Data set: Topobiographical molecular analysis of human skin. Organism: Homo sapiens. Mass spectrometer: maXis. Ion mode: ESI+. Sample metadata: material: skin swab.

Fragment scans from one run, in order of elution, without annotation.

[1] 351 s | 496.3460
Big peaks (> 30 %): 104.106,184.072,124.999,435.352,280.757,346.780,478.356
Mid-size peaks (10–30 %): 493.281,161.135,109.065,494.312,445.244,487.882,419.178,488.878,137.096,144.080,217.113,477.354,490.303,133.085,166.058,222.110,305.181,405.296,415.223,478.320,482.503,117.085,125.064,128.965,151.106,171.094,190.109,215.135,233.117

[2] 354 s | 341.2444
Big peaks (> 30 %): 163.074
Mid-size peaks (10–30 %): 105.032,138.087,296.294,240.224
Small peaks (≤ 10 %): 189.131,114.101,175.157,307.215,339.110,106.034,297.297,110.104,153.089,111.019,339.299,164.076

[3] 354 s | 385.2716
Big peaks (> 30 %): 385.267
Mid-size peaks (10–30 %): 322.311,383.361,182.113,240.231,282.278,132.103
Small peaks (≤ 10 %): 226.220,191.152,324.310,364.757,117.091,353.255,206.160,307.997,383.254,141.089,163.072,215.070,238.229,188.126,311.195,323.321,241.232,325.280,365.274,254.250

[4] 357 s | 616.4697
Big peaks (> 30 %): 616.461
Mid-size peaks (10–30 %): 599.439,133.085,265.163,600.453,601.421
Small peaks (≤ 10 %): 125.102,141.162,203.185,336.875,177.105,260.120,353.224,503.313,582.354,121.059,283.270,357.146,419.857,565.366,233.153,273.250,369.359,454.830,460.289,511.256,606.350,610.303,233.083,337.105,422.787,437.237,555.290,556.409,121.101,127.087

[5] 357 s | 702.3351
Big peaks (> 30 %): 365.134,163.074,343.152
Mid-size peaks (10–30 %): 105.033,164.079
Small peaks (≤ 10 %): 133.087,344.155,322.313,687.483,685.463,579.346,688.496,699.437,283.200,229.145,525.802,387.152,177.108,367.138,401.092,149.091,310.280,543.232,235.124,258.992,304.175,409.143,553.268,119.081,201.093,234.059,309.276,405.140,423.364,468.323,580.346

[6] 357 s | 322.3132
Big peaks (> 30 %): 154.075,221.144,265.186,155.108,265.253

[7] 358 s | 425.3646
Big peaks (> 30 %): 322.309
Mid-size peaks (10–30 %): 323.313
Small peaks (≤ 10 %): 324.312

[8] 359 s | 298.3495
Big peaks (> 30 %): 257.245,219.218,239.237,109.104,205.211
Mid-size peaks (10–30 %): 111.078,264.244,163.077,237.236,240.235,227.151,262.218,280.220,282.251,101.058,276.261,275.257,234.223

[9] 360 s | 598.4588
Big peaks (> 30 %): 598.452,583.404,157.121,227.198,581.421
Mid-size peaks (10–30 %): 215.164,175.132,582.431,333.145
Small peaks (≤ 10 %): 273.205,311.165,584.404,253.220,291.191,216.171,99.079,115.075,408.298,133.086,589.424,283.263,289.140,307.185,332.297,360.306,265.176,263.143,279.190,228.203,475.263,545.417,590.415,595.331,130.074,159.145,276.952

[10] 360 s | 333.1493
Big peaks (> 30 %): 333.146
Mid-size peaks (10–30 %): 149.058
Small peaks (≤ 10 %): 292.146,148.892,150.061,95.085,106.039,277.177,104.971,121.097,155.056,127.053,255.218,135.120,183.116,249.216,253.209,105.029,319.076,331.186,254.216

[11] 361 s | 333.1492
Big peaks (> 30 %): 333.144,149.059
Small peaks (≤ 10 %): 253.216,105.034,292.203,119.086,160.082,137.128,314.194,322.177,203.171,331.260,157.098,161.135,179.070,220.825,150.061,151.992,174.991,197.135,254.206,291.188,331.200

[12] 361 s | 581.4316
Big peaks (> 30 %): 157.122,215.162,227.201
Mid-size peaks (10–30 %): 331.245,115.072,117.088,310.309,158.131,572.351,435.780
Small peaks (≤ 10 %): 367.277,475.770,267.147,519.322,581.440,221.195,175.130,255.139,291.213,309.279,165.125,257.079,228.198,251.183,307.164,543.380,99.077,113.071,174.114,563.378,153.084,193.139,221.142,233.126,233.162,355.240

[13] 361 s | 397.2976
Big peaks (> 30 %): 296.294,395.282,395.238,231.145,237.095,199.108,142.956,149.134,365.263,331.297,248.172,297.305,310.303,355.152
Mid-size peaks (10–30 %): 394.267

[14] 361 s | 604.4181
Big peaks (> 30 %): 604.410,561.355
Mid-size peaks (10–30 %): 562.362,309.283,333.138,293.207,601.386
Small peaks (≤ 10 %): 429.263,227.199,405.211,585.413,563.342,133.089,314.123,221.109,337.100,131.085,171.111,227.127,310.189,330.729,457.361,183.097,241.987,311.174,205.120,330.075,339.204,382.254,487.318,309.178,416.313,102.102,151.093,181.119,215.119

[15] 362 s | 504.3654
Big peaks (> 30 %): 504.358
Mid-size peaks (10–30 %): 469.309,330.165,173.100,282.181,297.228
Small peaks (≤ 10 %): 119.083,502.286,130.078,400.069,147.078,353.754,454.834,455.360,111.042,135.112,164.102,167.139,212.981,295.185,343.181,471.335,365.143,253.190

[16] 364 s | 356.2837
Big peaks (> 30 %): 163.074,105.032
Mid-size peaks (10–30 %): 227.126,313.183
Small peaks (≤ 10 %): 331.297,121.064,354.372,331.188,200.057,139.076,109.057,121.105,133.089,177.168,263.233,137.098,293.245,332.319,145.070,165.093,188.077,227.175,99.081,147.077,163.191,109.098,159.120,308.277,228.132,354.216,164.072

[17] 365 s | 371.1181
Big peaks (> 30 %): 310.309,163.075,105.034,311.310
Mid-size peaks (10–30 %): 371.113,106.036,310.091,368.311,369.313,369.110,354.334,164.080,351.311,368.146,350.203,350.305
Small peaks (≤ 10 %): 268.262,353.270,368.353,291.268,221.139,355.344,317.030,210.026,102.088,164.994,238.247,287.219,153.988,180.003,284.264,189.164,310.266,100.075,310.011,349.656

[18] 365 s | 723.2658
Big peaks (> 30 %): 381.109
Mid-size peaks (10–30 %): 382.112,383.110
Small peaks (≤ 10 %): 721.473,384.112,365.135,309.192,593.016,626.400,283.262,431.131,121.105,157.090,165.969,193.106,345.239,376.103,378.219,381.232,384.329,391.208,425.244,715.947,125.062,133.093,211.146,241.221,298.168,362.120,382.317,501.290,163.082,272.188,531.265,667.446,227.085

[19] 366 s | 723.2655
Big peaks (> 30 %): 381.109
Mid-size peaks (10–30 %): 382.114,383.106,365.139
Small peaks (≤ 10 %): 721.474,133.085,719.473,367.132,379.151,384.109,177.109,365.194,311.191,118.057,708.291,239.003,273.134,183.102,201.158,298.158,380.944,513.228,698.305,111.038,124.079,161.065,255.139,265.156,282.047,318.224,378.233,555.797,126.100,163.072,211.204,216.176

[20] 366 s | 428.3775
Big peaks (> 30 %): 309.277,426.359,310.309,323.304,251.159,111.981,253.142,253.221,220.034,410.331
Mid-size peaks (10–30 %): 105.034,133.084,309.136,105.066,163.068,197.054,310.281,409.300,212.923,215.030,220.120,246.025,283.184,320.338,328.106,400.082,408.271,411.290,322.316,391.256,109.098,305.062,413.307

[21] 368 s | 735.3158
Big peaks (> 30 %): 331.214,243.162,261.172,225.149,287.187,313.204,269.177,411.170,223.135,297.238,311.191
Mid-size peaks (10–30 %): 305.203,332.220,314.212,349.229,379.193,279.185,288.186,330.194,415.244,241.144,262.184,372.084,377.195,388.236,394.163,415.157,127.078,343.148,393.157,412.177,177.115,242.155,274.173
Small peaks (≤ 10 %): 255.269,269.247

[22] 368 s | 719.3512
Big peaks (> 30 %): 365.134,381.108
Mid-size peaks (10–30 %): 366.136
Small peaks (≤ 10 %): 367.143,297.238,255.224,103.054,382.118,369.263,375.247,158.108,283.163,692.940,366.180,354.177,355.236,379.242,667.394,95.050,203.869,243.155,265.156,624.401,123.115,343.236,366.080,121.066,139.053,141.089,147.054,164.079,265.198,269.091,271.231,367.233,396.217

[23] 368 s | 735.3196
Big peaks (> 30 %): 331.214,313.203,287.189,243.163,225.152,261.174,269.176
Mid-size peaks (10–30 %): 288.191,297.237,305.201,393.161,244.160,314.207,259.156,332.215,349.223,262.174,306.199,223.135,241.147,279.186,411.166,260.157,333.215,226.150,224.143,502.742,168.112,421.218,242.144,265.175,392.936,484.268
Small peaks (≤ 10 %): 163.074,143.003,241.011

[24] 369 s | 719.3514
Big peaks (> 30 %): 365.135,381.108
Mid-size peaks (10–30 %): 366.137
Small peaks (≤ 10 %): 367.140,297.238,306.687,380.790,417.730,105.038,206.055,611.389,227.058,233.065,249.100,382.108,539.347,153.089,163.078,253.211,261.166,379.236,227.127,245.199,287.189,327.200,275.201,392.231,717.551,285.174,378.288,476.347,536.796,543.274,173.147,201.147,271.208

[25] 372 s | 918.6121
Big peaks (> 30 %): 918.601,227.198,677.977,789.988
Mid-size peaks (10–30 %): 321.931,228.204,229.918,565.959,453.952,433.942,545.959,678.977,657.972,790.987
Small peaks (≤ 10 %): 247.932,451.949,248.918,250.915,99.043,299.926,566.971,655.970,808.001,901.582,133.081,370.974,343.928,503.290,283.264,331.962,359.951,915.574,330.953,455.944,283.184,421.217

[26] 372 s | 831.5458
Big peaks (> 30 %): 227.199,341.265,421.221,416.266,336.310,319.283,831.555
Mid-size peaks (10–30 %): 813.523,228.203,151.094,337.312,417.267,755.458,283.258
Small peaks (≤ 10 %): 814.522,233.172,418.271,320.286,401.245,375.238,338.317,177.113,399.235,357.237,287.187,422.222,437.187,531.256,797.498,375.209,152.097,284.256,397.237,358.224,503.001,181.127

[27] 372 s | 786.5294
Big peaks (> 30 %): 227.199,786.521
Mid-size peaks (10–30 %): 443.199,769.495,228.204,283.258
Small peaks (≤ 10 %): 444.194,415.261,771.489,153.052,375.202,99.049,653.421,254.142,676.397,305.699,315.248,341.262,175.089,319.228,701.400,221.136,255.229,411.209,437.237,461.234,741.487,155.071,562.317,783.809,269.136,334.203,359.280,373.197,419.182,457.147

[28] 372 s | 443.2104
Big peaks (> 30 %): 363.306,195.121
Mid-size peaks (10–30 %): 363.243,227.201,441.189,230.197,272.697,364.315,75.033,324.214,441.260,142.933,144.104,257.245,364.253,269.133,302.278,311.051,325.116,117.089,240.980,269.208,282.284,345.195,352.745,402.200,341.268
Small peaks (≤ 10 %): 133.087,414.354,343.271

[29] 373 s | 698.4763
Big peaks (> 30 %): 227.199,698.473,681.441
Mid-size peaks (10–30 %): 682.443,255.230,133.084,228.204
Small peaks (≤ 10 %): 261.132,386.229,283.256,390.033,245.140,371.232,221.132,258.260,696.373,384.321,111.042,135.103,200.125,349.194,166.979,195.125,229.142,279.253,493.295,126.966,227.133,245.118,606.610,661.429,105.030,179.094,684.114,96.088,194.118

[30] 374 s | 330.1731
Big peaks (> 30 %): 273.184,149.021,91.052,225.128,274.185
Mid-size peaks (10–30 %): 105.034,255.173,312.286,150.023,240.265,149.060,212.156,109.101,185.094,314.268,100.091,116.063,131.083,105.070,139.152,227.172,142.077,151.096,136.921,197.127,293.252,313.148,150.059,175.138,205.085,226.126,239.067,263.201,287.290,268.261

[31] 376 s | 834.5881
Big peaks (> 30 %): 834.581,227.199
Mid-size peaks (10–30 %): 255.234,283.263,817.538,228.204,349.180,831.503,503.291,284.260
Small peaks (≤ 10 %): 375.210,109.103,146.094,278.824,831.556,111.040,368.416,476.303,830.543,176.988,645.866,664.983,828.155,828.513,257.245,353.218,447.259,491.342,523.357,559.990,671.314,788.481,199.097,385.291,398.123,437.231

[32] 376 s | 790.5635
Big peaks (> 30 %): 227.200
Mid-size peaks (10–30 %): 283.262,255.233,228.202,133.089,177.109,481.215,773.525,784.166,221.146,393.201,166.089,401.267
Small peaks (≤ 10 %): 595.323,134.091,89.061,131.069,375.240,558.575,710.396,774.513,569.323,585.367,675.069,689.397,437.231,471.754,626.863,669.384,677.904,331.219,494.547,674.801,786.193,99.040,132.075

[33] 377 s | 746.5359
Big peaks (> 30 %): 227.200,228.204
Mid-size peaks (10–30 %): 283.263,729.498,133.087,255.232,591.345,525.274,177.112,221.138,744.438,551.288,185.131,261.118,265.161,309.195
Small peaks (≤ 10 %): 642.077,283.175,294.165,482.274,593.854,683.095,636.086,646.700,124.083,155.068,200.133,337.094,467.945,131.074,147.083,252.153,470.300,487.244,527.313,710.404

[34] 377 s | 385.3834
Big peaks (> 30 %): 324.326
Mid-size peaks (10–30 %): 325.329
Small peaks (≤ 10 %): 383.193,343.332,383.253,225.211,127.107,160.120,114.050,133.096,281.130,96.078,147.115,237.230,319.189,149.135,171.094,273.052,185.995,267.242,325.375,383.130,383.328,326.335,369.272,371.231

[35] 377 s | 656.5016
Big peaks (> 30 %): 656.493,227.199,157.121,273.204
Mid-size peaks (10–30 %): 641.446,255.230,639.471,215.163,331.250,133.083,228.205,265.167
Small peaks (≤ 10 %): 640.471,239.149,233.170,221.134,309.183,323.126,480.992,359.220,485.275,176.137,597.425,598.436,642.450,654.414,576.344,87.043,175.132,211.117,231.125,337.189,338.296,613.292,652.738,653.418

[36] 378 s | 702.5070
Big peaks (> 30 %): 702.500,227.199
Mid-size peaks (10–30 %): 228.204,255.233,133.086,686.477,283.261,177.109,283.174
Small peaks (≤ 10 %): 685.471,284.265,342.279,600.052,124.078,449.714,666.019,256.239,309.189,232.134,237.141,349.185,461.289,287.897,359.286,698.336,109.101,278.108,412.290,601.005,168.104,388.256,389.220,524.759,593.582,607.894,189.038

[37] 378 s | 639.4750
Big peaks (> 30 %): 157.121,227.199,215.162,255.228,365.134
Mid-size peaks (10–30 %): 283.261,273.206,228.203,233.173,158.123,639.473,312.220,117.089,115.074
Small peaks (≤ 10 %): 366.149,331.246,131.072,177.109,175.133,232.130,271.228,292.207,159.125,374.747,433.314,216.164,305.150,221.137,637.387,118.094,349.177,465.332,133.085,155.101,387.230,438.761

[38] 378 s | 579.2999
Big peaks (> 30 %): 301.140
Mid-size peaks (10–30 %): 302.142,255.231
Small peaks (≤ 10 %): 576.376,577.326,577.387,558.824,256.231,419.805,133.085,256.137,483.722,237.809,543.830,295.220,319.142,261.215,290.243,339.197,455.797,554.869,255.142,283.160,302.213,323.252,545.895,573.355,168.107,175.133,210.185,227.206,309.189,320.110,568.449,150.026,184.109

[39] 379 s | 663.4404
Big peaks (> 30 %): 661.448
Mid-size peaks (10–30 %): 663.442,619.404
Small peaks (≤ 10 %): 283.263,255.229,620.409,133.087,658.934,383.203,337.097,393.198,505.320,415.257,228.201,293.187,643.453,183.103,246.162,291.742,329.184,557.335,139.079,184.074,289.147,650.903,155.096,369.191,107.085,149.062,349.211,391.267,399.271,459.291,134.086,271.146,293.677

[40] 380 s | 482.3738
Big peaks (> 30 %): 227.199
Mid-size peaks (10–30 %): 465.343,228.205
Small peaks (≤ 10 %): 482.375,177.113,359.273,466.343,221.142,480.256,133.087,263.227,397.216,169.199,218.151,349.218,99.077,266.164,423.291,142.061,229.203,289.241,314.197,347.196,467.344,468.302,124.081,135.078,136.083,165.091,215.175,253.139,311.219,356.103,398.247,204.087,241.209
